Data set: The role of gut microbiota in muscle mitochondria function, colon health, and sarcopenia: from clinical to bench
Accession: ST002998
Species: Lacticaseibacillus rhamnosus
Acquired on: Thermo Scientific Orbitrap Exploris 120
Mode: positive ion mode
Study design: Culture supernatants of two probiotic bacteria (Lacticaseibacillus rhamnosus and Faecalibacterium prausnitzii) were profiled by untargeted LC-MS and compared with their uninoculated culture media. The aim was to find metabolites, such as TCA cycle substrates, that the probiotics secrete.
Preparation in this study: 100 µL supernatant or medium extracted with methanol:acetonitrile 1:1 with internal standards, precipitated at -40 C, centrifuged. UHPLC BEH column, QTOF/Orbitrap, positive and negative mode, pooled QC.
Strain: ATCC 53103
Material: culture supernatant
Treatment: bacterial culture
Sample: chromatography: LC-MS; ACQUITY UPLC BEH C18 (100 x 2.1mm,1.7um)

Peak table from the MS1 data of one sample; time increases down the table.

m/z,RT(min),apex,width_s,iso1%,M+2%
244.6,3.64,7.8e5,5,-,-
898.4,3.64,6.7e5,3,47,-
735.3,3.64,6.3e5,5,47,-
716.3,3.64,5.2e5,4,-,-
535.8,3.64,5.1e5,4,-,-
521.2,3.66,5.1e6,3,22,-
229.2,3.66,4.3e6,3,-,-
180.1,3.66,2.7e6,7,-,-
304.1,3.66,1.8e6,5,-,-
144.1,3.66,1.6e6,7,-,-
488.3,3.66,1.4e6,4,24,-
315.2,3.66,1.1e6,5,-,-
537.2,3.66,1.0e6,3,-,-
547.3,3.66,8.0e5,4,-,-
325.1,3.66,7.7e5,3,-,-
326.2,3.66,6.5e5,5,-,-
506.3,3.66,6.2e5,6,-,-
528.3,3.66,5.9e5,5,52,-
557.7,3.66,5.5e5,4,-,-
436.2,3.66,5.4e5,6,-,-
594.2,3.66,5.0e5,3,-,-
543.2,3.66,4.9e5,7,-,-
469.2,3.66,4.7e5,5,-,-
86.1,3.67,7.0e6,3,-,-
455.2,3.67,2.8e6,3,-,-
264.1,3.67,2.1e6,7,-,-
253.1,3.67,1.8e6,3,-,-
286.1,3.67,1.8e6,3,14,-
546.8,3.67,1.4e6,4,25,-
1070.5,3.67,1.1e6,3,50,-
554.7,3.67,5.0e5,2,-,-
676.3,3.67,4.6e5,4,-,-
133.1,3.68,7.6e6,3,-,-
235.1,3.68,2.1e6,3,-,-
414.3,3.68,1.5e6,4,-,-
410.2,3.68,1.4e6,3,18,-
345.2,3.68,1.3e6,3,-,-
241.1,3.68,1.3e6,5,-,-
734.3,3.68,9.7e5,5,-,-
664.3,3.68,8.9e5,3,28,-
251.1,3.68,7.9e5,3,-,-
550.1,3.68,7.9e5,3,18,-
616.2,3.68,7.2e5,3,23,-
679.3,3.68,6.9e5,3,46,-
618.3,3.68,5.8e5,5,-,-
600.2,3.69,3.0e6,3,35,-
409.2,3.69,2.7e6,4,-,-
88.0,3.69,2.1e6,4,-,-
178.1,3.69,1.8e6,5,-,-
642.3,3.69,1.7e6,3,-,-
472.2,3.69,1.6e6,4,34,-
170.1,3.69,1.2e6,4,-,-
454.2,3.69,1.0e6,4,-,-
564.2,3.69,8.4e5,3,-,-
712.4,3.69,7.8e5,5,-,-
405.2,3.69,5.4e5,3,-,-
239.1,3.69,4.8e5,12,-,-
209.1,3.69,4.8e5,3,-,-
375.2,3.70,4.6e6,4,21,5
182.1,3.70,4.5e6,3,21,-
110.1,3.70,4.2e6,5,-,-
157.1,3.70,3.3e6,5,-,-
622.3,3.70,2.3e6,5,40,-
622.8,3.70,1.9e6,5,-,-
542.3,3.70,1.7e6,5,-,-
389.2,3.70,1.2e6,4,23,-
583.2,3.70,1.0e6,6,-,-
267.1,3.70,1.0e6,4,-,-
220.1,3.70,9.2e5,3,-,-
331.2,3.70,8.2e5,3,22,-
337.1,3.70,8.2e5,3,-,-
196.1,3.70,7.8e5,3,-,-
168.1,3.71,4.9e6,4,-,-
318.1,3.71,4.8e6,3,15,10
545.2,3.71,4.3e6,3,25,-
417.2,3.71,2.2e6,3,16,15
259.1,3.71,2.0e6,3,-,-
357.2,3.71,1.9e6,3,-,-
648.3,3.71,1.8e6,4,54,12
633.3,3.71,1.7e6,5,-,-
633.8,3.71,1.4e6,4,-,-
691.3,3.71,1.0e6,5,24,-
596.3,3.71,9.4e5,5,-,-
187.1,3.71,8.7e5,3,-,-
396.2,3.71,8.5e5,4,26,-
401.2,3.71,7.8e5,3,-,-
293.1,3.71,5.0e5,3,-,-
644.3,3.71,4.9e5,5,52,-
867.4,3.71,4.9e5,4,48,-
669.3,3.71,4.8e5,5,-,-
853.5,3.71,4.7e5,3,-,-
278.1,3.71,4.6e5,5,-,-
243.1,3.72,6.5e6,5,-,-
146.1,3.72,6.3e6,3,6,-
507.2,3.72,5.2e6,3,22,10
231.1,3.72,4.8e6,4,9,-
485.2,3.72,4.6e6,3,-,-
813.4,3.72,3.3e6,3,43,14
423.2,3.72,3.1e6,4,21,-
491.2,3.72,3.1e6,3,23,-
344.2,3.72,2.7e6,4,-,-
626.3,3.72,2.1e6,3,37,-
301.1,3.72,2.1e6,4,-,-
398.2,3.72,1.6e6,6,18,26
661.3,3.72,1.2e6,3,35,-
523.2,3.72,1.1e6,3,23,-
835.4,3.72,1.0e6,3,58,-
477.2,3.72,9.7e5,3,-,-
513.2,3.72,8.7e5,3,-,-
348.2,3.72,7.6e5,4,-,-
380.2,3.72,6.3e5,4,-,-
268.2,3.72,6.2e5,3,-,-
760.4,3.72,6.0e5,7,58,-
845.4,3.72,5.5e5,6,49,-
683.3,3.72,5.1e5,3,40,-
445.2,3.72,4.7e5,5,-,-
570.3,3.73,5.8e6,3,26,-
592.3,3.73,4.5e6,3,29,-
525.3,3.73,2.0e6,4,-,-
112.1,3.73,1.5e6,5,-,-
327.2,3.73,1.2e6,4,-,-
608.2,3.73,1.2e6,3,33,-
190.1,3.73,1.0e6,3,-,-
249.1,3.73,6.1e5,4,-,-
372.2,3.73,5.3e5,3,-,-
282.1,3.74,3.8e6,6,13,-
173.1,3.74,3.7e6,4,-,-
388.2,3.74,3.4e6,3,-,-
519.2,3.74,1.3e6,3,22,-
634.3,3.74,7.0e5,5,-,-
300.2,3.74,6.3e5,5,-,-
605.3,3.74,6.2e5,3,-,-
214.6,3.74,5.8e5,3,-,-
701.3,3.74,5.8e5,4,31,-
710.3,3.76,1.1e6,4,31,-
432.2,3.76,1.0e6,4,18,-
940.4,3.76,8.0e5,3,-,-
654.4,3.76,7.4e5,2,45,-
310.1,3.76,6.9e5,13,-,-
772.4,3.76,6.9e5,3,-,-
369.1,3.76,6.4e5,5,-,-
795.4,3.76,5.5e5,5,41,-
602.3,3.77,5.5e6,3,29,8
328.1,3.77,5.0e6,5,13,18
578.3,3.77,3.3e6,3,28,-
215.1,3.77,3.2e6,3,-,-
556.3,3.77,2.5e6,3,21,14
847.4,3.77,1.5e6,3,42,21
339.1,3.77,1.3e6,5,-,-
522.2,3.77,1.2e6,3,-,-
474.2,3.77,1.2e6,3,29,-
864.4,3.77,1.2e6,3,52,-
885.3,3.77,1.2e6,3,49,-
447.2,3.77,1.2e6,3,-,-
350.1,3.77,9.4e5,4,31,-
446.2,3.77,9.3e5,3,-,-
484.2,3.77,7.0e5,6,-,-
819.9,3.77,6.8e5,4,-,-
219.1,3.77,6.5e5,6,-,-
820.4,3.77,5.9e5,4,-,-
338.2,3.77,5.5e5,3,-,-
675.4,3.77,5.2e5,5,-,-
118.1,3.78,3.6e6,8,-,-
441.2,3.78,2.3e6,3,-,-
526.3,3.78,1.8e6,3,-,-
640.2,3.78,1.3e6,3,31,-
101.1,3.78,7.5e5,3,-,-
321.1,3.78,6.8e5,3,-,-
552.2,3.78,6.8e5,5,45,-
371.2,3.78,6.7e5,3,-,-
1029.5,3.78,6.7e5,3,51,-
362.1,3.79,1.1e6,7,-,-
1007.5,3.79,8.0e5,3,71,-
209.1,3.79,6.3e5,3,-,-
296.1,3.80,5.6e6,3,10,8
486.2,3.80,5.0e6,3,18,-
104.1,3.80,4.1e6,3,-,-
537.2,3.80,3.9e6,3,-,-
284.1,3.80,1.4e6,4,-,-
615.3,3.80,1.4e6,3,-,-
184.1,3.80,8.1e5,3,-,-
125.0,3.80,7.1e5,3,-,-
601.3,3.80,6.9e5,2,-,-
543.8,3.80,5.0e5,4,-,-
221.0,3.80,4.7e5,5,-,-
471.2,3.81,4.0e6,3,-,-
358.2,3.81,2.9e6,3,15,-
1064.5,3.81,6.5e5,4,52,-
695.4,3.81,6.5e5,7,-,-
543.3,3.81,5.8e5,4,-,-
444.3,3.81,5.1e5,6,-,-
499.3,3.82,5.9e6,3,26,-
189.1,3.82,4.3e6,3,-,-
176.1,3.82,3.2e6,3,-,-
317.2,3.82,2.5e6,3,-,-
789.3,3.82,1.9e6,3,37,-
159.1,3.82,1.8e6,4,-,-
620.3,3.82,1.5e6,3,-,-
635.3,3.82,1.2e6,4,-,-
613.3,3.82,7.9e5,5,36,-
